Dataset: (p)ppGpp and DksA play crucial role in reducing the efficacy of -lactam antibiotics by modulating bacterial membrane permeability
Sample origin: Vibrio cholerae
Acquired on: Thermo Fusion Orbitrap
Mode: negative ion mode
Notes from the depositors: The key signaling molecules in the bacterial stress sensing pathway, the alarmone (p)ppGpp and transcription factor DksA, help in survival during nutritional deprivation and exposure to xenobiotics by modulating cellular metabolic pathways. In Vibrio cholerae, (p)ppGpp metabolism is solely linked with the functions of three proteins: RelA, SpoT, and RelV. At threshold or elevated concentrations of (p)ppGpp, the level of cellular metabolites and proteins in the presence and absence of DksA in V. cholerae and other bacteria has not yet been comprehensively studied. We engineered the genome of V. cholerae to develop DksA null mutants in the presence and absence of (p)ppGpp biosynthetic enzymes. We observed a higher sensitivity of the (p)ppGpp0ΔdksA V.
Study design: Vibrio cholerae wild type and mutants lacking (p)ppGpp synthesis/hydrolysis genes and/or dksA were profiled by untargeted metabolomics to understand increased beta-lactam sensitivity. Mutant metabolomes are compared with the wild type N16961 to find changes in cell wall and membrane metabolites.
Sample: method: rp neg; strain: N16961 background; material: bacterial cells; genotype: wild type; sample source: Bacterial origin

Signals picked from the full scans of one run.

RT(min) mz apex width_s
9.71 645.0357 3.0e4 32
9.71 525.0166 2.9e4 39
9.71 535.0205 2.8e4 50
9.71 665.0053 2.8e4 41
9.71 585.0177 2.7e4 43
9.71 481.0118 2.6e4 91
9.71 603.0085 2.5e4 43
9.71 697.0480 2.4e4 37
9.71 559.0206 2.3e4 52
9.71 643.0203 2.2e4 37
9.71 589.0298 2.1e4 39
9.71 612.9930 2.0e4 34
9.71 495.0271 1.9e4 86
9.71 471.0249 1.9e4 30
9.71 575.0327 1.8e4 39
9.71 442.8942 1.8e4 11
9.71 536.9809 1.6e4 37
9.71 549.0360 1.6e4 37
9.71 641.0048 1.4e4 37
9.71 553.0481 1.4e4 7
9.74 450.9825 3.2e4 43
9.74 595.0020 2.8e4 45
9.74 647.0506 2.8e4 32
9.74 495.0076 2.8e4 64
9.74 430.9951 2.8e4 70
9.74 611.0140 2.7e4 39
9.74 543.0263 2.6e4 43
9.74 679.0208 2.5e4 36
9.74 627.0082 2.5e4 45
9.74 541.0106 2.5e4 37
9.74 575.0142 2.3e4 39
9.74 557.0232 2.3e4 39
9.74 539.0327 2.0e4 43
9.74 523.0195 1.9e4 37
9.74 593.0427 1.8e4 37
9.74 661.0107 1.7e4 41
9.74 521.0230 1.6e4 45
9.74 553.0286 1.6e4 29
9.74 693.0171 1.4e4 37
9.74 121.9439 1.4e4 12
